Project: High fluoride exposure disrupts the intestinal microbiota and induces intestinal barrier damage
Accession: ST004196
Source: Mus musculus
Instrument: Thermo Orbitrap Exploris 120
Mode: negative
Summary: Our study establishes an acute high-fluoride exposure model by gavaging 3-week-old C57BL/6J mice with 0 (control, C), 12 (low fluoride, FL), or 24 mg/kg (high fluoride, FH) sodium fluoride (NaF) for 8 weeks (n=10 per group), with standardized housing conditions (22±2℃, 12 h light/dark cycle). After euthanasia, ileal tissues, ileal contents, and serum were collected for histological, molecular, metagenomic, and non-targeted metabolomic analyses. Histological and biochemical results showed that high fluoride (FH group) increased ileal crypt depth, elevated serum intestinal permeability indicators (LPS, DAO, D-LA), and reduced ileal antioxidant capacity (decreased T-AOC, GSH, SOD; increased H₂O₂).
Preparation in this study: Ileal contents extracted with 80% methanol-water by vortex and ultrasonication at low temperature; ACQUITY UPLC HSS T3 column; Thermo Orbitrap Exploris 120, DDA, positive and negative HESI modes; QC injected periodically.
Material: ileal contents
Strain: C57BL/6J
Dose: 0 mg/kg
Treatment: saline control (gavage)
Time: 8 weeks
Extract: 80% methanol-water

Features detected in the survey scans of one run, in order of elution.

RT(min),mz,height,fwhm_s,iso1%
6.29,404.2564,4.1e5,3,29
6.29,447.0632,3.8e5,2,42
6.30,641.2938,4.5e5,5,27
6.30,271.2273,2.7e6,2,17
6.30,155.8653,1.4e6,22,-
6.30,462.1943,1.2e6,2,38
6.30,398.2458,7.0e5,2,22
6.30,376.2849,6.6e5,2,24
6.31,356.2796,1.3e6,2,24
6.31,457.2096,3.9e5,2,-
6.31,548.2099,3.0e6,2,39
6.31,484.2612,8.7e5,2,-
6.31,513.3116,7.6e5,2,28
6.33,484.1820,6.1e5,3,39
6.33,384.2567,2.0e6,3,24
6.33,430.3317,5.5e5,5,34
6.33,321.2193,3.9e5,2,-
6.34,721.3247,1.1e6,3,44
6.34,594.1745,6.9e5,2,37
6.34,558.1978,2.9e6,2,40
6.34,739.3351,6.2e5,3,59
6.34,460.2619,5.0e5,2,39
6.34,689.3869,4.6e5,2,28
6.35,524.2100,1.5e6,2,32
6.35,494.2490,9.9e5,3,34
6.35,514.2258,1.8e6,2,40
6.35,450.2768,1.2e6,2,28
6.36,117.9284,3.1e6,7,-
6.36,116.9209,2.0e6,12,-
6.36,494.3259,6.0e5,2,38
6.36,686.3627,5.1e5,2,51
6.36,430.1446,4.3e5,2,42
6.36,443.3004,3.0e6,2,-
6.36,420.1155,1.5e6,2,30
6.36,687.5194,8.2e5,4,-
6.36,301.2166,7.8e5,2,23
6.36,449.1470,6.6e5,3,23
6.36,543.2253,6.4e5,2,-
6.36,715.2482,4.0e5,5,58
6.37,462.0579,8.6e5,2,24
6.37,117.9284,3.0e6,6,-
6.38,390.3003,2.0e6,2,24
6.38,544.2361,1.9e6,2,39
6.38,356.1857,1.7e6,2,23
6.38,512.2982,7.0e5,2,-
6.38,100.9289,5.5e5,5,-
6.38,562.2467,4.6e5,2,46
6.38,489.3114,1.6e6,2,34
6.38,480.2868,5.9e5,2,36
6.38,490.2259,4.9e5,2,31
6.38,412.1786,3.8e5,2,38
6.39,312.2537,2.3e6,2,19
6.41,424.2847,2.4e6,2,30
6.41,524.2099,6.4e5,2,38
6.41,526.2259,1.8e6,2,39
6.41,462.2772,8.2e5,2,-
6.41,595.1140,5.7e5,2,35
6.42,352.2847,1.6e6,2,23
6.42,470.2492,1.5e6,2,28
6.42,570.1745,1.3e6,3,38
6.42,580.2033,7.0e5,2,45
6.42,374.2691,6.6e5,2,37
6.42,497.2670,6.5e5,1,30
6.42,100.9294,6.1e5,5,-
6.42,552.2083,5.6e5,2,47
6.42,502.2597,5.3e5,2,31
6.43,482.2207,1.9e6,3,35
6.43,476.2101,5.1e5,2,48
6.43,612.4108,4.9e5,7,-
6.43,376.2848,2.1e6,2,27
6.44,297.2429,5.5e5,3,22
6.44,377.1415,1.7e6,5,29
6.44,112.9854,1.5e6,91,-
6.44,611.4074,1.3e6,8,-
6.45,390.3003,8.7e5,2,25
6.45,98.9390,3.4e6,2,-
6.45,613.4047,4.3e5,8,-
6.46,446.2492,2.9e6,2,24
6.46,546.1743,1.6e6,3,37
6.46,821.5524,1.5e6,2,45
6.46,478.2599,1.2e6,2,29
6.46,473.2664,9.9e5,2,26
6.46,571.1142,8.8e5,2,28
6.46,556.2032,7.8e5,2,37
6.46,508.2034,6.5e5,2,29
6.46,497.2764,6.1e5,3,35
6.46,100.9288,5.4e5,2,-
6.46,529.1719,4.6e5,2,35
6.46,986.7106,1.0e6,2,59
6.46,528.2084,8.6e5,2,31
6.46,451.2723,5.7e5,4,34
6.46,305.1967,5.4e5,2,17
6.47,317.1966,6.7e5,2,19
6.47,353.1730,5.7e5,3,20
6.47,460.2881,4.6e5,2,46
6.47,388.2846,5.1e5,2,30
6.48,682.5074,5.2e5,2,43
6.49,339.2143,1.1e6,3,23
6.49,847.6651,1.1e6,3,45
6.49,543.4621,9.5e5,2,36
